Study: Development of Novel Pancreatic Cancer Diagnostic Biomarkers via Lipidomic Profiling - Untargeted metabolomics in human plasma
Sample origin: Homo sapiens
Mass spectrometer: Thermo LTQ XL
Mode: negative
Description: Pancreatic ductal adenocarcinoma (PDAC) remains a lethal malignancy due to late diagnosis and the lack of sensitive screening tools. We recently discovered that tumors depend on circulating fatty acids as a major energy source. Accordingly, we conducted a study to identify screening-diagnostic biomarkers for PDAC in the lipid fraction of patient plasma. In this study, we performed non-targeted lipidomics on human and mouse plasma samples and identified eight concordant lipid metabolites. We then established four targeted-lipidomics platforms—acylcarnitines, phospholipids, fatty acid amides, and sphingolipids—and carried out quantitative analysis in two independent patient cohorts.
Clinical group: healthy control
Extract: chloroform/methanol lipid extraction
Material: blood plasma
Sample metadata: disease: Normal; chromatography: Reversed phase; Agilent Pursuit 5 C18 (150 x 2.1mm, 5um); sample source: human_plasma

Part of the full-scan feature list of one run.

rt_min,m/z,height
7.59,343.993,3.0e4
7.61,786.561,2.4e4
7.61,218.971,2.1e4
7.63,812.577,2.1e4
7.66,816.571,1.3e4
7.71,775.592,6.3e4
7.71,838.593,9.6e3
7.72,158.978,1.8e4
7.75,778.555,2.0e4
7.77,878.587,2.4e4
7.80,102.975,3.9e4
7.80,250.144,1.8e4
7.90,804.572,8.6e4
7.98,115.293,6.2e3
8.03,854.587,5.5e4
8.03,766.535,8.0e3
8.07,343.993,8.2e3
8.18,128.974,5.4e4
8.28,830.586,8.6e4
8.34,774.540,1.1e4
8.43,248.959,5.1e4
8.45,316.946,1.6e4
8.45,788.575,1.2e4
8.45,157.011,1.1e4
8.45,172.966,1.0e4
8.45,139.006,9.0e3
8.46,102.957,1.3e4
8.49,750.540,4.8e4
8.57,764.578,8.9e3
8.59,856.602,3.6e4
8.63,91.004,1.4e4
8.69,790.593,1.6e4
8.74,174.955,8.9e3
8.76,726.540,2.1e4
8.77,112.985,4.8e5
8.77,248.959,1.1e5
8.77,316.946,4.1e4
8.77,158.978,2.7e4
8.77,102.957,2.2e4
8.77,157.011,1.3e4
8.77,384.933,1.3e4
8.77,238.931,1.1e4
8.79,180.972,9.3e4
8.83,840.607,1.1e4
8.90,803.624,7.8e4
9.00,172.966,1.2e4
9.03,806.587,1.2e4
9.11,829.639,3.7e4
9.11,832.602,3.7e4
9.17,91.004,1.0e4
9.17,232.987,8.3e3
9.26,855.655,5.6e4
9.29,250.143,1.1e4
9.30,638.569,1.9e4
9.51,113.989,1.3e4
9.51,104.954,1.1e4
9.52,306.918,1.4e4
9.52,170.944,1.1e4
9.53,174.955,1.7e4
9.53,129.975,1.1e4
9.63,690.601,4.3e4
9.63,162.982,3.6e4
9.63,157.011,1.9e4
9.63,118.992,1.8e4
9.65,817.638,3.7e4
9.83,828.652,1.4e4
9.90,843.656,4.8e4
9.90,218.971,2.2e4
9.90,343.993,2.1e4
10.15,112.985,6.3e5
10.15,238.931,3.2e4
10.20,102.957,3.8e4
10.20,129.975,1.6e4
10.20,104.954,1.4e4
10.21,248.959,2.2e5
10.21,180.972,1.7e5
10.21,316.946,1.1e5
10.21,384.933,4.2e4
10.21,306.918,2.1e4
10.21,452.921,1.5e4
10.23,170.944,1.5e4
10.26,174.955,2.3e4
10.37,678.601,1.2e4
10.44,831.654,4.9e4
10.48,139.007,7.7e3
10.51,857.670,6.9e4
10.56,250.144,1.0e4
10.82,218.971,1.4e4
10.83,343.993,1.2e4
10.98,666.600,3.3e4
11.00,692.615,3.9e4
11.15,242.942,1.4e4
11.18,129.975,2.5e4
11.18,157.011,2.4e4
11.18,104.954,2.1e4
11.18,118.992,1.7e4
11.30,452.921,2.1e4
11.37,693.620,1.3e4
11.46,218.971,1.7e4
11.47,110.984,2.1e4
11.49,845.670,4.7e4
11.60,118.992,1.3e4
11.83,240.928,1.4e4
11.89,249.962,1.3e4
11.93,452.921,2.6e4
11.97,680.616,3.6e4
12.12,113.989,1.5e4
12.19,384.933,7.0e4
12.19,306.918,3.3e4
12.27,242.942,1.9e4
12.27,240.928,1.4e4
12.29,238.931,4.5e4
12.30,104.954,1.7e4
12.30,374.905,1.5e4
12.60,860.690,2.6e4
12.65,859.686,5.0e4
12.65,110.984,2.2e4
12.66,218.971,1.5e4
12.66,118.992,1.2e4
12.87,104.954,1.6e4
13.15,684.603,2.5e4
13.17,240.928,1.9e4
13.19,694.631,9.4e4
13.35,374.905,2.1e4
14.32,157.011,1.7e4
14.74,113.989,1.9e4
15.41,104.954,2.5e4
15.41,240.928,2.3e4
16.03,249.963,1.7e4
16.50,306.918,5.2e4
16.54,249.962,1.7e4
16.73,249.962,1.7e4
17.02,374.905,2.6e4
17.05,170.944,3.1e4
17.11,139.007,2.5e4
17.31,343.993,2.6e4
17.44,316.946,4.3e5
17.44,384.933,2.1e5
17.44,452.920,8.2e4
17.54,294.952,6.4e4
17.56,158.978,1.3e5
17.56,226.965,1.1e5
17.57,378.917,8.3e4
17.66,128.975,7.2e4
18.08,89.024,6.9e4
18.08,164.927,5.9e4
18.15,91.004,2.8e5
18.53,91.004,5.1e5
18.53,378.916,7.6e4
18.61,140.986,6.1e4
18.71,226.965,5.6e4
18.73,190.928,6.0e4
19.14,226.965,5.6e4
19.15,190.928,5.7e4
19.55,378.916,6.4e4
19.66,164.927,5.1e4
19.85,91.004,1.1e6
19.85,140.986,1.4e5
